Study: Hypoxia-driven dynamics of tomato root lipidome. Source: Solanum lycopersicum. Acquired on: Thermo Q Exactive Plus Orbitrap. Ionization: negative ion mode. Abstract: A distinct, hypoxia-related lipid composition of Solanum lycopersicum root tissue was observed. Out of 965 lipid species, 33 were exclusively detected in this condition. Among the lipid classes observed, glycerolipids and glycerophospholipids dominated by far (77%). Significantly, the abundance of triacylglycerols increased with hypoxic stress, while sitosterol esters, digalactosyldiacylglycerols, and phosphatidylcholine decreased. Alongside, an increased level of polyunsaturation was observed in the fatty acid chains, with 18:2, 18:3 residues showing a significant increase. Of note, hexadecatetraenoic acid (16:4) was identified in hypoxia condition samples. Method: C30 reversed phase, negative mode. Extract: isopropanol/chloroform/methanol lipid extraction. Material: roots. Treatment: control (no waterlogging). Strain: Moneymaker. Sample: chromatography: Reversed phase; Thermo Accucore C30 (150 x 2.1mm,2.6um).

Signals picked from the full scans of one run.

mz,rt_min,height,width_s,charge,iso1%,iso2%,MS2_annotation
117.9349,7.59,9.9e5,17,-,-,-,
142.9278,7.59,8.9e5,11,-,-,-,
133.9223,7.59,7.6e5,216,-,-,-,
149.9357,7.59,6.5e5,108,-,-,-,
116.9195,7.60,2.2e6,151,1,8,-,
113.9249,7.70,7.3e5,10,-,-,-,
142.9278,7.73,7.2e5,17,-,-,-,
212.9103,7.85,1.9e6,127,-,-,-,
100.9322,7.86,3.1e6,4,-,-,-,
113.9249,7.86,7.5e5,7,-,-,-,
117.9349,7.89,7.2e5,2,-,-,-,
100.9321,7.91,3.5e6,3,-,-,-,
117.9349,7.96,8.2e5,16,-,-,-,
113.9249,7.97,7.5e5,4,-,-,-,
100.9321,7.99,3.0e6,6,-,-,-,
113.9249,8.02,7.8e5,9,-,-,-,
142.9278,8.05,6.6e5,13,-,-,-,
100.9321,8.16,3.2e6,11,-,-,-,
113.9249,8.17,6.9e5,5,-,-,-,
117.9350,8.19,8.0e5,5,-,-,-,
100.9321,8.27,3.1e6,4,-,-,-,
258.9007,8.27,1.8e6,220,-,-,-,
200.8582,8.27,7.0e5,241,-,-,-,
132.9222,8.28,5.0e6,50,-,-,-,
117.9349,8.28,8.2e5,4,-,-,-,
158.9744,8.30,1.5e7,78,-,-,-,
159.9746,8.30,1.7e6,78,1,10,1,
156.9800,8.30,8.0e5,42,-,-,-,
134.8934,8.30,6.1e5,6,-,-,-,
117.9350,8.33,8.5e5,5,-,-,-,
142.9278,8.57,6.6e5,27,-,-,-,
113.9249,8.69,7.2e5,13,-,-,-,
100.9322,8.70,3.1e6,26,-,-,-,
117.9350,8.70,8.2e5,26,-,-,-,
536.3722,8.75,2.2e6,8,1,34,6,
736.4927,8.75,9.2e5,7,1,43,11,C41H72NO8P [M-H]-
409.3112,8.79,3.2e6,13,1,29,5,
100.9321,8.89,3.0e6,4,-,-,-,
116.9196,8.91,1.6e6,3,-,-,-,
116.9271,9.00,8.0e6,54,-,-,-,
132.9222,9.00,5.5e6,27,-,-,-,
100.9322,9.00,3.4e6,12,-,-,-,
113.9249,9.00,7.8e5,14,-,-,-,
142.9278,9.00,6.8e5,39,-,-,-,
117.9350,9.02,9.3e5,20,-,-,-,
100.9322,9.16,3.2e6,12,-,-,-,
156.9800,9.16,7.3e5,35,-,-,-,
117.9350,9.26,9.3e5,6,-,-,-,
791.4955,9.27,1.0e6,6,1,55,16,
113.9249,9.29,7.5e5,5,-,-,-,
116.9196,9.35,6.2e5,1,-,-,-,
822.5293,9.53,6.5e6,8,1,49,14,PC 36:6; C44H76NO8P [M+HCOO]-
981.5793,9.60,3.0e6,6,1,55,18,
855.5030,9.61,1.3e6,6,1,48,14,PI 36:5; C45H77O13P [M-H]-
738.5084,9.70,1.6e6,6,1,47,11,
134.8934,9.72,6.5e5,6,-,-,-,
258.9007,9.73,1.5e6,11,-,-,-,
734.4769,9.87,5.9e6,8,1,47,12,C41H70NO8P [M-H]-
112.9842,9.89,2.0e7,164,1,2,-,
355.3219,9.89,9.8e5,10,1,25,3,
117.9349,9.96,8.8e5,23,-,-,-,
767.4871,10.02,7.6e5,7,1,50,13,PG 36:5; C42H73O10P [M-H]-
212.9103,10.06,1.8e6,40,-,-,-,
200.8582,10.06,6.2e5,26,-,-,-,
142.9278,10.08,6.1e5,13,-,-,-,
132.9222,10.09,4.8e6,39,-,-,-,
100.9321,10.09,3.1e6,29,-,-,-,
117.9349,10.09,9.0e5,18,-,-,-,
113.9249,10.09,7.3e5,24,-,-,-,
116.9195,10.19,1.7e6,45,-,-,-,
158.9744,10.26,1.3e7,35,-,-,-,
113.9249,10.26,6.9e5,8,-,-,-,
824.5450,10.54,1.4e7,17,1,51,-,PC 36:5; C44H78NO8P [M+HCOO]-
786.5294,10.54,6.8e5,18,1,42,13,
826.5514,10.56,2.0e6,17,-,-,-,
819.5277,10.61,4.3e6,6,1,50,14,
831.5029,10.62,6.4e6,8,1,48,14,PI 34:3; C43H77O13P [M-H]-
857.5186,10.62,1.5e6,8,1,44,14,
693.4501,10.70,8.5e5,10,1,43,12,
116.9195,10.72,9.4e5,13,-,-,-,
564.4034,10.73,1.2e6,7,1,30,7,
808.5137,10.76,8.4e5,7,1,49,17,
738.4991,10.95,1.7e6,17,1,22,-,
736.4925,10.98,1.5e7,17,1,47,-,PE 36:5; C41H72NO8P [M-H]-
100.9321,11.07,2.2e6,31,-,-,-,
743.4873,11.08,2.6e6,8,1,43,12,PG 34:3; C40H73O10P [M-H]-
117.9350,11.16,7.3e5,9,-,-,-,
158.9744,11.19,1.6e7,14,-,-,-,
159.9746,11.20,1.9e6,27,-,-,-,
156.9800,11.20,9.0e5,26,-,-,-,
872.5199,11.22,2.8e6,17,1,58,23,
100.9321,11.22,2.6e6,9,-,-,-,
826.5301,11.22,9.6e5,11,1,49,15,
758.5425,11.24,1.3e7,9,1,44,12,C41H76NO11-
712.5346,11.25,7.1e5,9,1,43,12,
845.5187,11.26,2.0e6,8,1,48,14,PI 35:3; C44H79O13P [M-H]-
686.4769,11.35,6.9e5,11,1,43,12,
115.9193,11.39,1.4e7,27,-,-,-,
144.9222,11.39,1.1e7,26,1,1,2,
116.9271,11.39,6.9e6,27,-,-,-,
